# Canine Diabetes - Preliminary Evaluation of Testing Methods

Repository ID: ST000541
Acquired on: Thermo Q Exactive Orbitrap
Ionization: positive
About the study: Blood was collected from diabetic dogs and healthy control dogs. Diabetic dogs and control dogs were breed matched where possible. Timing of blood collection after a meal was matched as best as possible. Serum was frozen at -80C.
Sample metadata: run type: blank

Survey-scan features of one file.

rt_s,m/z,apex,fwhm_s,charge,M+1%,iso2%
938,112.5192,2.3e6,263,-,-,-
939,85.0760,1.1e6,1,-,-,-
940,89.5066,5.4e5,7,-,-,-
940,554.1746,9.2e5,3,1,55,35
941,85.0760,6.4e5,1,-,-,-
942,85.0760,1.3e6,1,-,-,-
944,434.2286,3.8e6,87,-,-,-
945,435.2315,1.1e6,75,-,-,-
945,85.0759,8.9e5,1,-,-,-
946,812.6063,6.9e5,126,-,-,-
947,85.0760,5.8e5,1,-,-,-
947,369.3505,3.2e6,68,-,-,-
948,811.6021,2.2e6,132,-,-,-
948,91.5044,2.2e6,237,-,-,-
948,85.0760,7.6e5,1,-,-,-
948,89.5066,5.6e5,6,-,-,-
950,85.0759,5.5e5,1,-,-,-
950,810.5980,4.3e6,144,-,-,-
952,370.3538,9.9e5,68,-,-,-
952,111.5217,5.0e6,83,-,-,-
952,113.0164,3.5e6,272,-,-,-
954,85.0760,1.3e6,1,-,-,-
957,85.0760,9.3e5,1,-,-,-
957,90.5066,5.4e6,267,-,-,-
957,114.0163,1.0e6,259,-,-,-
958,85.0759,9.6e5,1,-,-,-
959,85.0759,5.7e5,1,-,-,-
959,89.5065,5.1e5,1,-,-,-
960,256.2626,7.7e5,3,1,17,-
960,85.0759,1.9e6,1,1,4,-
961,89.5066,5.5e5,3,-,-,-
962,85.0760,5.5e5,1,-,-,-
963,85.0759,8.5e5,1,-,-,-
964,111.0202,6.2e7,273,-,-,-
964,112.0176,2.4e7,272,-,-,-
965,85.0760,1.2e6,1,-,-,-
968,85.0759,1.0e6,2,-,-,-
970,85.0759,9.9e5,1,-,-,-
972,795.6087,1.0e6,85,-,-,-
975,85.0759,1.1e6,1,-,-,-
975,807.5706,1.3e6,63,-,-,-
976,806.5670,2.4e6,62,-,-,-
976,794.6050,1.9e6,85,-,-,-
977,796.5818,7.7e5,79,-,-,-
977,85.0759,5.1e5,1,-,-,-
978,780.5497,6.1e5,108,1,54,-
979,85.0760,1.6e6,1,1,4,-
979,110.0714,7.9e5,1,1,6,5
979,113.0705,6.0e5,1,-,-,-
981,85.0759,5.3e5,1,-,-,-
982,85.0760,5.4e5,1,-,-,-
982,768.5938,7.8e5,35,-,-,-
984,85.0760,5.2e5,1,-,-,-
986,85.0760,6.8e5,1,-,-,-
987,85.0759,9.3e5,2,1,4,-
988,784.5832,1.1e7,66,-,-,-
989,785.5867,5.5e6,66,-,-,-
990,85.0760,7.1e5,1,-,-,-
991,85.0759,8.8e5,1,-,-,-
998,391.2831,1.2e6,6,-,-,-
999,758.5677,1.1e7,66,1,47,-
1000,407.7471,5.5e5,41,-,-,-
1000,89.5065,5.4e5,2,-,-,-
1001,628.1930,5.8e5,3,1,60,40
1004,89.5066,5.2e5,1,-,-,-
1006,89.5065,5.1e5,2,-,-,-
1007,186.9805,2.2e6,222,-,-,-
1008,760.5772,1.9e6,66,-,-,-
1008,761.5829,5.8e5,69,-,-,-
1009,786.5950,3.5e6,64,-,-,-
1009,139.9876,6.7e5,252,-,-,-
1010,338.3406,2.6e6,5,-,-,-
1010,339.3441,6.0e5,6,-,-,-
1011,131.5333,2.3e7,115,-,-,-
1011,91.5044,2.1e6,26,-,-,-
1011,132.0352,2.5e6,101,-,-,-
1011,89.5065,5.2e5,4,-,-,-
1012,105.0422,2.9e6,22,-,-,-
1012,133.5297,1.3e6,34,-,-,-
1012,184.9851,5.4e6,226,-,-,-
1012,144.9818,5.4e6,64,-,-,-
1012,146.9800,2.5e6,42,-,-,-
1012,133.0327,1.1e6,38,-,-,-
1012,228.0068,8.0e5,29,-,-,-
1013,132.5310,9.1e6,103,-,-,-
1013,768.5901,1.1e6,35,1,54,16
1018,748.5838,5.2e5,28,-,-,-
1019,101.0709,8.3e6,23,1,5,-
1019,226.0114,2.0e6,39,-,-,-
1019,247.1658,1.3e6,112,-,-,-
1021,113.0707,3.8e7,3,1,5,-
1021,100.0391,1.1e6,3,1,6,-
1021,98.0712,1.8e6,4,1,5,-
1021,74.0600,7.7e5,18,1,4,-
1021,95.0603,2.2e6,6,-,-,-
1021,96.0681,2.2e6,4,1,5,-
1021,122.0711,2.1e6,5,-,-,-
1021,136.0867,1.2e6,4,1,7,-
1021,160.0740,5.4e5,3,-,-,-
1021,152.0817,5.2e5,6,-,-,-
1021,148.0866,1.2e6,4,-,-,-
1021,82.0481,6.8e5,1,-,-,-
1022,192.1000,1.9e6,3,1,8,-
1022,109.0758,1.7e6,3,1,8,-
1022,123.0552,1.0e6,4,-,-,-
1022,165.0893,7.3e5,4,-,-,-
1022,100.0629,7.0e5,4,-,-,-
1022,140.0578,6.0e5,4,-,-,-
1022,72.0444,5.5e5,4,-,-,-
1022,166.0972,1.2e6,5,-,-,-
1022,124.0867,3.5e7,4,1,6,-
1022,96.0555,1.5e6,6,1,4,-
1022,97.0760,9.3e5,5,1,6,-
1022,82.0481,9.6e5,1,-,-,-
1022,151.0736,1.2e6,5,-,-,-
1022,110.0473,1.0e6,5,-,-,-
1023,99.0552,2.6e7,5,1,4,-
1023,125.0707,1.1e7,5,1,6,-
1023,206.1156,7.5e5,4,-,-,-
1023,163.0974,2.7e6,7,-,-,-
1023,153.0893,7.7e6,4,1,7,-
1023,121.0633,2.4e6,7,-,-,-
1023,197.1027,2.2e6,5,1,8,-
1023,126.0784,1.5e6,5,1,7,-
1023,149.0943,1.3e6,7,1,8,-
1023,229.1315,6.9e5,4,-,-,-
1023,137.0818,6.1e5,8,1,8,-
1023,138.0659,2.0e6,7,1,7,-
1024,81.0447,2.7e7,9,1,5,-
1024,108.0680,3.2e7,8,1,6,-
1024,176.1052,2.3e7,6,1,9,-
1024,179.0922,1.9e7,9,1,9,-
1024,126.0659,7.4e6,5,1,5,-
1024,84.0555,6.8e6,5,1,3,-
1024,111.0790,1.0e6,6,1,6,-
1024,111.0551,9.5e5,8,-,-,-
1024,220.1186,8.1e5,6,-,-,-
1024,188.1051,5.7e5,6,-,-,-
1025,174.0896,1.4e7,6,1,9,-
1025,133.0632,8.2e6,7,1,8,-
1025,112.0629,8.0e6,8,-,-,-
1025,202.1081,5.3e6,7,1,10,-
1025,147.0788,1.9e6,8,-,-,-
1025,243.1345,7.6e5,6,1,13,-
1025,107.0603,1.3e7,8,-,-,-
1025,167.0923,9.1e6,7,1,8,-
1026,82.0524,3.6e6,10,-,-,-
1026,123.0789,3.6e7,10,-,-,-
1026,98.0474,3.6e6,8,-,-,-
1026,190.1082,5.2e5,7,-,-,-
1027,92.0368,1.6e6,7,1,6,-
1028,124.0824,2.3e6,10,-,-,-
1030,134.0711,1.3e6,10,-,-,-
1034,94.0524,1.7e7,4,1,6,1
1034,108.0637,6.5e5,3,-,-,-
1034,136.0760,6.4e5,8,-,-,-
1034,162.0787,5.4e5,8,1,7,-
1035,135.0788,6.3e7,8,1,8,-
1035,161.0817,4.5e7,8,1,8,-
1035,149.0819,3.0e7,12,1,8,-
1035,122.0586,5.1e5,12,-,-,-
1036,84.0681,8.0e5,5,1,4,-
1036,110.0711,1.4e6,6,1,6,-
